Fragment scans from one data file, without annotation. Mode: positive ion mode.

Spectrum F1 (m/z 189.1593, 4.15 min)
189.1594 | 999

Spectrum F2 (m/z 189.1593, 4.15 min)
102.0544 | 999 / 189.1592 | 307

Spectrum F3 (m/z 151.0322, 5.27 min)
151.0322 | 999

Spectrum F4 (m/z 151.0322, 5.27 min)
109.0103 | 193 / 151.0322 | 999

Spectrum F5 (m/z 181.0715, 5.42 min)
181.0710 | 999

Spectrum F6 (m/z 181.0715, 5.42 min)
124.0503 | 763 / 181.0719 | 999

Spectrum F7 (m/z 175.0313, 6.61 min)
175.0340 | 999

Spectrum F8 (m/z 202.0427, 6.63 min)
202.0423 | 999

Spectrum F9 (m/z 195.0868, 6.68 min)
195.0869 | 999

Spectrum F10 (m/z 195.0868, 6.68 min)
138.0659 | 931 / 195.0872 | 999

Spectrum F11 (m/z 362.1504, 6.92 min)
362.1505 | 999

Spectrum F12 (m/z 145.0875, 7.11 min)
144.0810 | 857 / 145.0881 | 999

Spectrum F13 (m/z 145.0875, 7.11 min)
77.0384 | 24 / 143.0730 | 53 / 145.0879 | 999

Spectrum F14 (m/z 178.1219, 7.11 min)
178.1228 | 999

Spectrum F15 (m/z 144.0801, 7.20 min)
144.0810 | 999

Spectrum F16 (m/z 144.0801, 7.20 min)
103.0532 | 35 / 144.0802 | 999

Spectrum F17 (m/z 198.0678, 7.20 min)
198.0679 | 999

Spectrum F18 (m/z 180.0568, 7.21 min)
180.0565 | 999

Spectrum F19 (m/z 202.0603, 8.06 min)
87.9237 | 442 / 105.9341 | 477 / 127.0710 | 214 / 128.9507 | 742 / 141.0014 | 392 / 149.0234 | 188 / 163.0383 | 999 / 172.9774 | 185 / 183.0763 | 239 / 202.0610 | 215

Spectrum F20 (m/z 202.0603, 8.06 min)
147.0548 | 292 / 174.0652 | 415 / 202.0607 | 999

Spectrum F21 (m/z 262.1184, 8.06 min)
262.1184 | 999

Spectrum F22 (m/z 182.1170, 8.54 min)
182.1190 | 999

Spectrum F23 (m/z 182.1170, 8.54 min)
82.0646 | 49 / 105.0328 | 57 / 182.1173 | 999

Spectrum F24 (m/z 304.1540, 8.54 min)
304.1555 | 999

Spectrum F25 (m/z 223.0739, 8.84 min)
223.0733 | 999

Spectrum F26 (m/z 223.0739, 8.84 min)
126.0101 | 999 / 128.0073 | 266

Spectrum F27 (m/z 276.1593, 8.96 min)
276.1594 | 999

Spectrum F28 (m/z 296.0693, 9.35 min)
296.0690 | 999

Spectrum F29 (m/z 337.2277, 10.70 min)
337.2290 | 999

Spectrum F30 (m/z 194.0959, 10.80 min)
194.0957 | 999

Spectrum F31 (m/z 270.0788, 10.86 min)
270.0790 | 999

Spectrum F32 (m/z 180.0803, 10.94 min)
179.0755 | 14 / 180.0803 | 999

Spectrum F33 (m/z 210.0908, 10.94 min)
210.0909 | 999

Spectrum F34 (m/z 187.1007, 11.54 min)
187.1006 | 999

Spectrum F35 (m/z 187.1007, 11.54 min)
187.1009 | 999

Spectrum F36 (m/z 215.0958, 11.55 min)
215.0958 | 999

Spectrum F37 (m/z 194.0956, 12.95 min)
194.0957 | 999

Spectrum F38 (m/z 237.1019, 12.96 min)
236.0991 | 6 / 237.1019 | 999

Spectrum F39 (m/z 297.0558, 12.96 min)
297.0559 | 999

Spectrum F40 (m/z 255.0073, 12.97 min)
255.0089 | 999

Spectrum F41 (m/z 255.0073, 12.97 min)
158.9760 | 512 / 160.9730 | 279 / 176.0384 | 136 / 192.0804 | 270 / 193.0879 | 302 / 194.0963 | 999 / 195.0995 | 135 / 200.9866 | 132 / 237.1022 | 113 / 255.0090 | 176

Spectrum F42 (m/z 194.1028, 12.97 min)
192.0825 | 999

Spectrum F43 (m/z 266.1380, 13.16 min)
266.1376 | 999

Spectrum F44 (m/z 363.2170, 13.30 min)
363.2176 | 999

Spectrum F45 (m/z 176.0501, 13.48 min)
83.9299 | 49 / 87.9243 | 82 / 105.9354 | 111 / 128.9496 | 44 / 141.0019 | 60 / 146.0231 | 49 / 163.0381 | 220 / 174.0542 | 999 / 176.0515 | 248

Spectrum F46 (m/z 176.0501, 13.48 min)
96.0552 | 86 / 104.0007 | 121 / 132.0320 | 93 / 146.0225 | 92 / 174.0537 | 999 / 176.0511 | 293

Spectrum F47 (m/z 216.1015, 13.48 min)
216.1016 | 999

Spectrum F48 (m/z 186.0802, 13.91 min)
186.0798 | 999

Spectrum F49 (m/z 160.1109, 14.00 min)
160.1109 | 999

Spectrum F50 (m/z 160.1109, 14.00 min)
134.0956 | 77 / 145.0892 | 141 / 160.1116 | 999

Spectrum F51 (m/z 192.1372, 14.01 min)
192.1371 | 999

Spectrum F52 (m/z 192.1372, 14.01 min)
148.1119 | 133 / 160.1118 | 675 / 192.1380 | 999

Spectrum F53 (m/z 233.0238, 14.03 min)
233.0237 | 999

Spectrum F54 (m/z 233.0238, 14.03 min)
72.0437 | 999 / 168.8695 | 69 / 233.0236 | 747

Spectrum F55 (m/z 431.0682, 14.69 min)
431.0692 | 999

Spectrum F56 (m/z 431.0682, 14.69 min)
217.0327 | 999

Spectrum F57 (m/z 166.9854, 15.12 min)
85.9419 | 144 / 87.9251 | 479 / 105.9348 | 598 / 127.0711 | 122 / 128.9504 | 223 / 139.9916 | 182 / 141.0028 | 104 / 141.9590 | 127 / 163.0392 | 999 / 166.9857 | 267

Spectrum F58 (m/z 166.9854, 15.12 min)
166.9859 | 999

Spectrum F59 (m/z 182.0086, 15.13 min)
182.0092 | 999

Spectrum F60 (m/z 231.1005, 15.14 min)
230.0938 | 298 / 231.1012 | 999

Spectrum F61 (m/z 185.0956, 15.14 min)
185.0964 | 999

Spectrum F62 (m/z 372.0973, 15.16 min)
371.0952 | 7 / 372.0972 | 999

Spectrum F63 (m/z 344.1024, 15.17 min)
344.1040 | 999

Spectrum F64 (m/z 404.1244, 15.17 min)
404.1254 | 999

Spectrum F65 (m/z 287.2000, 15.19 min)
287.2010 | 999

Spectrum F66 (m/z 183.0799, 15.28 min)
183.0806 | 999

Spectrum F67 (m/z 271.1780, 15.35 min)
268.1837 | 39 / 271.1807 | 999

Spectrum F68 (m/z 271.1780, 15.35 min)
133.0650 | 459 / 157.0640 | 911 / 253.1584 | 999

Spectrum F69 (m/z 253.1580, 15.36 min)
253.1572 | 999

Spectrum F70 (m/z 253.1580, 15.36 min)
133.0651 | 504 / 157.0638 | 999

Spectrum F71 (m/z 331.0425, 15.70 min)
331.0448 | 999

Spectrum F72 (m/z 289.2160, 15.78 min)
289.2162 | 999

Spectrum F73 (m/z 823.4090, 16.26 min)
163.0391 | 147 / 227.1249 | 152 / 229.1408 | 102 / 241.0286 | 117 / 245.0781 | 999 / 246.0812 | 108 / 271.1889 | 89 / 279.0930 | 170 / 301.0760 | 170 / 359.2411 | 374

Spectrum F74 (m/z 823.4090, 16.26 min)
791.3892 | 999

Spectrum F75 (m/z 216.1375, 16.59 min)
216.1375 | 999

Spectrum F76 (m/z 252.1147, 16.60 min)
252.1149 | 999

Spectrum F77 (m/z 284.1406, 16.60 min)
284.1401 | 999

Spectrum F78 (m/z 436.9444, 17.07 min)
436.9468 | 999

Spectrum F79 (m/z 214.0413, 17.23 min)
214.0402 | 999

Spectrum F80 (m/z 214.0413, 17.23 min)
214.0418 | 999

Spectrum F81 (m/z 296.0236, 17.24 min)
296.0250 | 999

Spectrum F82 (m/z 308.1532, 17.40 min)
308.1534 | 999

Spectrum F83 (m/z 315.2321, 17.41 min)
315.2322 | 999

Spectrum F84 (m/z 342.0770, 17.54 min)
342.0771 | 999

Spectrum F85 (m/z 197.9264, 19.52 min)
197.9264 | 999

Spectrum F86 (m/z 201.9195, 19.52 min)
197.9264 | 999 / 199.9250 | 762 / 201.9192 | 475

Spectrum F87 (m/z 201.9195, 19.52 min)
133.9568 | 68 / 134.8988 | 83 / 197.9273 | 999 / 199.9244 | 995 / 201.9220 | 289

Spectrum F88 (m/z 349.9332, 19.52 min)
349.9325 | 999

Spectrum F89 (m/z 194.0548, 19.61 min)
194.0549 | 999

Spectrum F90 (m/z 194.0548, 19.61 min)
194.0562 | 999

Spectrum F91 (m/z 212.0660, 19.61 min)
212.0664 | 999

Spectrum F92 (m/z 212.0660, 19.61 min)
164.8726 | 999 / 212.0666 | 759

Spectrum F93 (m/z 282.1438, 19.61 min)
282.1426 | 999

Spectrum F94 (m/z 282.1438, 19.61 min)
212.0666 | 999

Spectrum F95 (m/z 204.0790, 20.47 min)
203.0748 | 209 / 204.0812 | 999

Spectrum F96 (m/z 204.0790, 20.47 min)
105.0328 | 185 / 147.0458 | 19 / 176.0620 | 399 / 177.0690 | 420 / 204.0802 | 999

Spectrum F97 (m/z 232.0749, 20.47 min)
232.0759 | 999

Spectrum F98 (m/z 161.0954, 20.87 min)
83.9327 | 285 / 85.9409 | 672 / 87.9339 | 291 / 98.9613 | 999 / 99.9237 | 297 / 100.9557 | 849 / 105.9372 | 392 / 127.0786 | 310 / 139.9875 | 708 / 161.0938 | 404

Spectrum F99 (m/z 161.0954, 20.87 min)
135.0436 | 515 / 136.0463 | 53 / 161.0957 | 999

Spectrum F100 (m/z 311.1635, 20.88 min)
311.1635 | 999
